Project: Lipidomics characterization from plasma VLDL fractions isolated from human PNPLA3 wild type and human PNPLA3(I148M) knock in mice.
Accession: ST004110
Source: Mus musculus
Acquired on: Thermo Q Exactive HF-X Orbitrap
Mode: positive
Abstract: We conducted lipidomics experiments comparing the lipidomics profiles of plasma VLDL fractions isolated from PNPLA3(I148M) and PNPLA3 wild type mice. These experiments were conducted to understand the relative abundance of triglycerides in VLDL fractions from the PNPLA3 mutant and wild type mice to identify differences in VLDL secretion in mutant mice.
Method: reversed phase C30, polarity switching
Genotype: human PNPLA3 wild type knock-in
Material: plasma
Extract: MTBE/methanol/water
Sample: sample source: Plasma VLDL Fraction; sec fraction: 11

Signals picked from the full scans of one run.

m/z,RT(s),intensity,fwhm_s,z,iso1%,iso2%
235.118,1402,1.7e5,9,-,-,-
335.978,1402,1.7e5,15,-,-,-
674.620,1402,1.6e5,17,-,-,-
210.085,1403,2.5e5,45,-,-,-
432.281,1403,1.6e5,19,-,-,-
309.153,1403,1.5e5,7,-,-,-
213.171,1404,1.7e5,10,-,-,-
288.130,1404,1.5e5,10,-,-,-
268.140,1405,1.8e5,32,-,-,-
259.152,1405,1.6e5,7,-,-,-
271.176,1405,1.4e5,10,-,-,-
228.146,1405,1.2e5,5,-,-,-
278.160,1406,1.9e5,39,-,-,-
277.202,1406,1.8e5,14,-,-,-
577.570,1406,1.7e5,17,-,-,-
313.996,1407,2.1e5,25,-,-,-
452.358,1407,1.9e5,21,-,-,-
658.511,1407,1.8e5,10,-,-,-
565.537,1407,1.5e5,9,-,-,-
215.176,1407,2.6e5,152,-,-,-
518.260,1407,1.9e5,142,-,-,-
204.124,1407,1.9e5,12,-,-,-
408.332,1407,1.8e5,56,-,-,-
714.659,1407,1.6e5,4,-,-,-
293.209,1407,1.4e5,10,-,-,-
217.120,1407,1.4e5,10,-,-,-
276.119,1408,2.5e5,218,-,-,-
341.230,1408,1.5e5,7,-,-,-
1023.107,1408,1.5e5,5,-,-,-
243.019,1409,1.7e5,9,-,-,-
969.890,1409,1.6e5,13,-,-,-
335.219,1409,1.4e5,7,-,-,-
204.134,1409,1.3e5,6,-,-,-
743.678,1410,1.8e5,23,-,-,-
210.104,1410,1.5e5,10,-,-,-
214.180,1410,1.4e5,21,-,-,-
272.186,1410,1.3e5,8,-,-,-
269.065,1411,4.2e5,159,-,-,-
705.591,1411,2.3e5,146,-,-,-
744.675,1411,2.2e5,104,-,-,-
266.148,1411,2.1e5,24,-,-,-
220.106,1411,1.8e5,47,-,-,-
267.144,1411,1.6e5,10,-,-,-
775.696,1411,1.5e5,7,-,-,-
371.102,1411,1.4e5,5,-,-,-
1127.125,1412,3.1e5,198,-,-,-
791.689,1412,2.0e5,12,-,-,-
477.479,1412,1.8e5,6,-,-,-
365.155,1412,1.7e5,5,-,-,-
257.114,1412,1.6e5,8,-,-,-
1096.109,1412,1.6e5,10,-,-,-
561.572,1413,1.7e5,9,-,-,-
591.565,1413,1.7e5,5,-,-,-
313.198,1414,1.6e5,20,-,-,-
230.175,1414,1.5e5,30,-,-,-
859.762,1414,1.5e5,5,-,-,-
249.096,1414,1.3e5,10,-,-,-
475.393,1414,1.8e5,11,-,-,-
249.133,1414,1.5e5,6,-,-,-
392.288,1414,1.2e5,7,-,-,-
265.091,1415,4.4e5,251,-,-,-
740.702,1415,2.4e5,30,-,-,-
469.393,1415,1.8e5,14,-,-,-
669.629,1415,1.7e5,12,-,-,-
295.151,1415,1.4e5,10,-,-,-
374.303,1416,4.6e5,149,-,-,-
263.187,1416,2.5e5,17,-,-,-
385.293,1416,2.5e5,58,-,-,-
258.156,1416,2.0e5,24,-,-,-
241.202,1416,1.9e5,57,-,-,-
509.475,1416,1.9e5,59,-,-,-
254.161,1416,1.9e5,10,-,-,-
1014.999,1416,1.8e5,6,-,-,-
571.462,1416,1.7e5,10,-,-,-
1078.166,1416,1.6e5,11,-,-,-
338.218,1416,1.6e5,12,-,-,-
453.398,1416,1.6e5,32,-,-,-
565.538,1416,1.4e5,7,-,-,-
240.153,1417,1.4e5,6,-,-,-
409.198,1418,2.4e5,146,-,-,-
209.165,1419,1.6e5,21,-,-,-
360.324,1419,1.5e5,6,-,-,-
293.197,1419,1.5e5,6,-,-,-
278.269,1420,2.0e5,57,-,-,-
365.193,1420,1.8e5,10,-,-,-
288.130,1420,1.7e5,8,-,-,-
351.214,1420,1.3e5,6,-,-,-
303.254,1420,1.3e5,9,-,-,-
331.112,1421,4.7e5,216,-,-,-
270.156,1421,1.4e5,9,-,-,-
312.202,1421,1.3e5,10,-,-,-
381.341,1421,1.8e5,6,-,-,-
291.254,1421,1.5e5,7,-,-,-
573.901,1422,3.0e5,12,-,-,-
815.717,1422,2.0e5,6,-,-,-
222.171,1422,1.6e5,26,-,-,-
384.347,1422,1.4e5,12,-,-,-
909.978,1422,1.4e5,5,-,-,-
477.478,1423,1.9e5,17,-,-,-
283.187,1423,1.8e5,25,-,-,-
378.321,1423,1.8e5,4,-,-,-
1013.996,1424,2.1e5,36,-,-,-
990.866,1424,1.8e5,57,-,-,-
1068.078,1424,1.7e5,22,-,-,-
240.153,1424,1.3e5,10,-,-,-
277.202,1425,1.6e5,11,-,-,-
440.314,1425,1.5e5,10,-,-,-
341.194,1425,1.5e5,10,-,-,-
787.688,1426,2.8e5,145,-,-,-
204.124,1426,1.7e5,8,-,-,-
341.230,1426,1.4e5,11,-,-,-
278.160,1426,1.4e5,5,-,-,-
215.139,1426,1.3e5,13,-,-,-
1014.999,1427,1.6e5,6,-,-,-
801.818,1427,1.5e5,5,-,-,-
723.641,1427,1.3e5,10,-,-,-
243.171,1427,1.2e5,10,-,-,-
757.791,1427,1.2e5,5,-,-,-
295.151,1428,1.7e5,7,-,-,-
329.157,1428,1.6e5,12,-,-,-
261.196,1428,2.1e5,46,-,-,-
304.121,1428,2.1e5,132,-,-,-
261.066,1428,1.8e5,88,-,-,-
1182.184,1428,1.7e5,10,-,-,-
323.244,1428,1.6e5,6,-,-,-
1050.134,1429,2.5e5,147,-,-,-
311.208,1429,1.7e5,7,-,-,-
329.245,1429,1.2e5,10,-,-,-
224.964,1430,1.9e5,30,-,-,-
311.183,1430,1.9e5,42,-,-,-
577.570,1430,1.7e5,21,-,-,-
263.112,1430,1.4e5,10,-,-,-
266.173,1431,3.1e5,148,-,-,-
549.482,1431,1.4e5,4,-,-,-
220.106,1431,1.3e5,7,-,-,-
259.152,1431,1.3e5,5,-,-,-
986.890,1432,3.6e5,148,-,-,-
263.082,1432,2.2e5,146,-,-,-
425.287,1432,1.7e5,62,-,-,-
419.315,1432,1.7e5,10,-,-,-
496.385,1432,1.5e5,13,-,-,-
281.234,1432,1.3e5,13,-,-,-
268.102,1433,3.2e5,219,-,-,-
565.538,1433,1.9e5,8,-,-,-
1013.997,1433,1.8e5,4,-,-,-
381.340,1433,1.5e5,10,-,-,-
452.358,1433,1.5e5,6,-,-,-
252.145,1433,1.3e5,8,-,-,-
1022.104,1434,2.9e5,194,-,-,-
542.427,1434,2.2e5,106,-,-,-
279.144,1434,2.1e5,110,-,-,-
669.628,1434,2.0e5,6,-,-,-
249.133,1434,1.6e5,14,-,-,-
522.509,1434,1.5e5,15,-,-,-
212.195,1434,1.4e5,14,-,-,-
243.019,1434,1.3e5,7,-,-,-
577.513,1434,1.2e5,5,-,-,-
814.715,1434,2.7e5,147,-,-,-
217.120,1434,1.7e5,15,-,-,-
263.187,1434,1.4e5,20,-,-,-
341.230,1435,1.8e5,9,-,-,-
339.178,1435,1.8e5,45,-,-,-
279.158,1435,1.6e5,29,-,-,-
235.118,1436,1.9e5,32,-,-,-
309.167,1436,1.5e5,9,-,-,-
1128.125,1437,1.8e5,9,-,-,-
335.219,1437,1.7e5,19,-,-,-
421.352,1437,1.4e5,9,-,-,-
1154.154,1438,2.9e5,119,-,-,-
313.117,1438,2.6e5,129,-,-,-
240.145,1438,1.8e5,59,-,-,-
452.358,1438,1.8e5,7,-,-,-
267.144,1438,1.6e5,24,-,-,-
547.289,1438,1.6e5,10,-,-,-
215.079,1439,4.3e5,149,-,-,-
340.332,1439,2.2e5,148,-,-,-
271.177,1439,1.9e5,27,-,-,-
757.693,1439,1.6e5,27,-,-,-
240.153,1439,1.4e5,10,-,-,-
329.245,1439,1.2e5,8,-,-,-
573.901,1440,3.3e5,5,-,-,-
251.125,1440,1.7e5,14,-,-,-
278.269,1440,1.5e5,3,-,-,-
220.106,1440,1.3e5,6,-,-,-
1071.061,1441,4.4e5,189,-,-,-
752.522,1441,2.6e5,151,-,-,-
360.324,1441,2.1e5,92,-,-,-
339.250,1441,1.9e5,24,-,-,-
337.234,1441,1.8e5,54,-,-,-
216.160,1441,1.5e5,28,-,-,-
254.161,1441,1.5e5,20,-,-,-
322.272,1441,1.4e5,6,-,-,-
791.690,1441,1.4e5,16,-,-,-
224.964,1441,1.9e5,22,-,-,-
313.198,1441,1.9e5,17,-,-,-
277.202,1441,1.8e5,13,-,-,-
571.462,1441,1.8e5,12,-,-,-
354.285,1441,1.5e5,12,-,-,-
281.172,1441,1.4e5,13,-,-,-
320.256,1442,2.1e5,49,-,-,-
420.332,1442,1.6e5,12,-,-,-
561.572,1442,1.5e5,20,-,-,-
1021.102,1443,3.9e5,152,-,-,-
231.120,1443,2.4e5,151,-,-,-
444.324,1443,2.0e5,76,-,-,-
524.368,1443,1.8e5,60,-,-,-
209.165,1443,1.7e5,13,-,-,-
430.364,1443,1.6e5,10,-,-,-
1056.044,1443,1.6e5,10,-,-,-
321.264,1444,2.0e5,33,-,-,-
494.478,1444,1.9e5,10,-,-,-
283.224,1445,4.0e5,101,-,-,-
365.192,1445,2.0e5,33,-,-,-
202.144,1446,4.7e5,273,-,-,-
409.312,1446,4.3e5,149,-,-,-
283.187,1446,2.2e5,20,-,-,-
421.352,1446,2.1e5,73,-,-,-
1100.094,1446,2.1e5,60,-,-,-
1044.032,1446,2.0e5,24,-,-,-
384.347,1446,1.8e5,8,-,-,-
1071.940,1446,1.7e5,17,-,-,-
798.721,1446,1.6e5,5,-,-,-
329.157,1446,1.5e5,6,-,-,-
735.639,1446,1.5e5,11,-,-,-
257.136,1446,1.5e5,5,-,-,-
321.167,1446,1.3e5,6,-,-,-
213.110,1447,4.5e5,156,-,-,-
993.071,1447,4.3e5,182,-,-,-
726.611,1447,3.1e5,144,-,-,-
908.974,1447,2.1e5,101,-,-,-
658.511,1447,2.0e5,102,-,-,-
291.254,1447,1.9e5,31,-,-,-
419.315,1447,1.8e5,19,-,-,-
1183.187,1447,1.8e5,5,-,-,-
694.690,1447,1.6e5,12,-,-,-
1040.048,1447,1.4e5,7,-,-,-
965.038,1448,4.4e5,154,1,71,-
1072.063,1448,2.5e5,33,-,-,-
496.385,1448,1.9e5,9,-,-,-
212.176,1448,1.7e5,12,-,-,-
1042.026,1448,4.4e5,91,-,-,-
573.901,1448,3.9e5,13,-,-,-
255.218,1448,2.1e5,108,-,-,-
815.717,1448,1.7e5,19,-,-,-
258.156,1448,1.7e5,11,-,-,-
339.178,1448,1.6e5,13,-,-,-
266.148,1449,2.0e5,50,-,-,-
522.509,1449,1.5e5,5,-,-,-
563.534,1450,2.0e5,56,-,-,-
305.158,1450,1.8e5,8,-,-,-
430.364,1450,1.5e5,12,-,-,-
224.150,1450,1.4e5,17,-,-,-
279.106,1451,4.1e5,219,-,-,-
770.690,1451,3.9e5,146,-,-,-
769.693,1451,2.2e5,21,-,-,-
294.155,1451,1.9e5,13,-,-,-
475.394,1451,1.9e5,27,-,-,-
249.133,1451,1.8e5,14,-,-,-
565.538,1451,1.8e5,12,-,-,-
332.149,1451,1.7e5,13,-,-,-
535.502,1451,1.6e5,8,-,-,-
381.340,1451,1.6e5,10,-,-,-
230.175,1451,1.5e5,18,-,-,-
235.118,1452,1.7e5,11,-,-,-
730.661,1452,1.7e5,7,-,-,-
414.270,1452,1.7e5,10,-,-,-
859.762,1452,1.6e5,17,-,-,-
339.214,1452,1.4e5,17,-,-,-
830.710,1453,1.9e5,24,-,-,-
233.101,1454,1.5e5,31,-,-,-
591.565,1455,2.0e5,59,-,-,-
229.105,1455,1.7e5,46,-,-,-
469.393,1455,1.8e5,13,-,-,-
477.478,1455,1.7e5,19,-,-,-
228.146,1455,1.6e5,4,-,-,-
264.181,1455,1.6e5,7,-,-,-
288.130,1455,1.3e5,10,-,-,-
1007.864,1456,3.8e5,148,-,-,-
337.105,1456,3.5e5,151,-,-,-
533.541,1456,2.1e5,58,-,-,-
293.172,1456,1.9e5,33,-,-,-
341.193,1456,1.9e5,16,-,-,-
217.120,1456,1.9e5,25,-,-,-
335.219,1456,1.7e5,8,-,-,-
378.321,1456,1.7e5,16,-,-,-
1078.165,1456,1.6e5,22,-,-,-
251.125,1456,1.5e5,12,-,-,-
270.156,1456,1.3e5,8,-,-,-
1099.093,1457,4.1e5,174,-,-,-
327.178,1457,1.9e5,31,-,-,-
995.075,1457,1.6e5,8,-,-,-
1014.999,1457,1.5e5,4,-,-,-
339.139,1458,4.7e5,204,-,-,-
201.160,1458,3.3e5,213,-,-,-
765.720,1458,2.4e5,100,-,-,-
351.330,1458,2.3e5,71,-,-,-
407.335,1458,2.0e5,22,-,-,-
293.197,1458,1.9e5,5,-,-,-
476.307,1458,1.7e5,7,-,-,-
267.143,1458,1.5e5,12,-,-,-
686.440,1458,1.4e5,10,-,-,-
723.640,1458,1.2e5,13,-,-,-
341.157,1459,2.2e5,83,-,-,-
442.330,1459,1.8e5,9,-,-,-
276.157,1459,1.6e5,9,-,-,-
296.133,1459,1.3e5,6,-,-,-
452.358,1460,1.6e5,17,-,-,-
294.228,1460,1.4e5,8,-,-,-
638.628,1461,2.2e5,51,-,-,-
338.218,1461,1.8e5,45,-,-,-
294.155,1462,1.9e5,15,-,-,-
212.176,1462,1.8e5,9,-,-,-
213.171,1462,1.7e5,22,-,-,-
279.157,1462,1.6e5,20,-,-,-
730.658,1462,1.5e5,7,-,-,-
496.385,1462,1.3e5,7,-,-,-
686.656,1462,2.3e5,124,-,-,-
313.198,1462,2.0e5,30,-,-,-
210.085,1462,1.9e5,26,-,-,-
218.108,1462,1.7e5,9,-,-,-
310.112,1462,1.6e5,20,-,-,-
211.169,1462,1.3e5,8,-,-,-
1183.186,1463,1.8e5,10,-,-,-
365.155,1463,1.8e5,14,-,-,-
1043.029,1464,3.8e5,190,1,40,-
263.187,1464,1.9e5,13,-,-,-
739.704,1464,1.7e5,7,-,-,-
249.133,1464,1.6e5,13,-,-,-
577.570,1464,1.6e5,38,-,-,-
406.329,1465,4.5e5,147,-,-,-
453.398,1465,1.8e5,8,-,-,-
419.315,1465,1.6e5,22,-,-,-
339.214,1465,1.5e5,10,-,-,-
207.149,1466,2.0e5,93,-,-,-
392.288,1466,1.4e5,8,-,-,-
216.146,1466,1.2e5,8,-,-,-
1126.121,1467,3.3e5,167,-,-,-
343.246,1467,2.3e5,52,-,-,-
272.186,1467,1.9e5,35,-,-,-
286.238,1468,2.0e5,64,-,-,-
475.393,1468,1.9e5,22,-,-,-
453.325,1468,1.9e5,38,-,-,-
408.332,1468,1.8e5,14,-,-,-
757.693,1469,1.6e5,12,-,-,-
735.638,1470,1.7e5,19,-,-,-
509.475,1470,1.6e5,7,-,-,-
496.385,1471,1.5e5,15,-,-,-
1077.162,1472,2.2e5,87,-,-,-
1013.996,1472,1.9e5,23,-,-,-
212.176,1472,1.9e5,23,-,-,-
291.254,1472,1.8e5,21,-,-,-
261.066,1472,1.7e5,10,-,-,-
252.145,1472,1.5e5,4,-,-,-
600.468,1472,1.4e5,5,-,-,-
352.246,1472,1.4e5,13,-,-,-
301.126,1473,2.2e5,115,-,-,-
365.192,1474,2.1e5,13,-,-,-
1068.077,1474,2.0e5,15,-,-,-
261.242,1474,1.7e5,7,-,-,-
341.230,1474,1.5e5,46,-,-,-
341.112,1475,2.4e5,106,-,-,-
214.180,1475,1.8e5,59,-,-,-
444.186,1475,1.7e5,9,-,-,-
1098.089,1476,4.5e5,187,-,-,-
350.266,1476,4.0e5,149,-,-,-
725.688,1476,2.5e5,25,-,-,-
990.866,1476,1.9e5,27,-,-,-
204.124,1476,1.9e5,35,-,-,-
332.149,1476,1.8e5,15,-,-,-
740.702,1476,1.8e5,10,-,-,-
299.110,1477,4.6e5,159,-,-,-
235.118,1477,2.0e5,20,-,-,-
407.335,1477,1.7e5,12,-,-,-
524.368,1477,1.7e5,15,-,-,-
214.217,1477,1.5e5,12,-,-,-
320.256,1478,2.2e5,52,-,-,-
667.663,1478,2.0e5,95,-,-,-
241.202,1478,2.0e5,33,-,-,-
535.503,1478,1.9e5,10,-,-,-
791.689,1478,1.7e5,25,-,-,-
430.364,1478,1.7e5,16,-,-,-
685.436,1479,3.1e5,147,-,-,-
757.693,1479,2.7e5,14,-,-,-
571.461,1479,1.9e5,45,-,-,-
207.149,1479,1.9e5,13,-,-,-
469.393,1479,1.9e5,17,-,-,-
207.085,1480,4.2e5,151,-,-,-
270.143,1480,2.4e5,150,-,-,-
425.287,1480,2.1e5,16,-,-,-
743.678,1480,2.1e5,60,-,-,-
251.125,1480,1.8e5,23,-,-,-
294.155,1480,1.8e5,7,-,-,-
224.963,1480,1.8e5,15,-,-,-
293.172,1480,1.6e5,16,-,-,-
1096.108,1481,1.6e5,8,-,-,-
216.160,1481,1.4e5,6,-,-,-
311.256,1482,2.4e5,123,-,-,-
329.157,1482,1.8e5,4,-,-,-
270.156,1482,1.8e5,20,-,-,-
859.761,1482,1.7e5,6,-,-,-
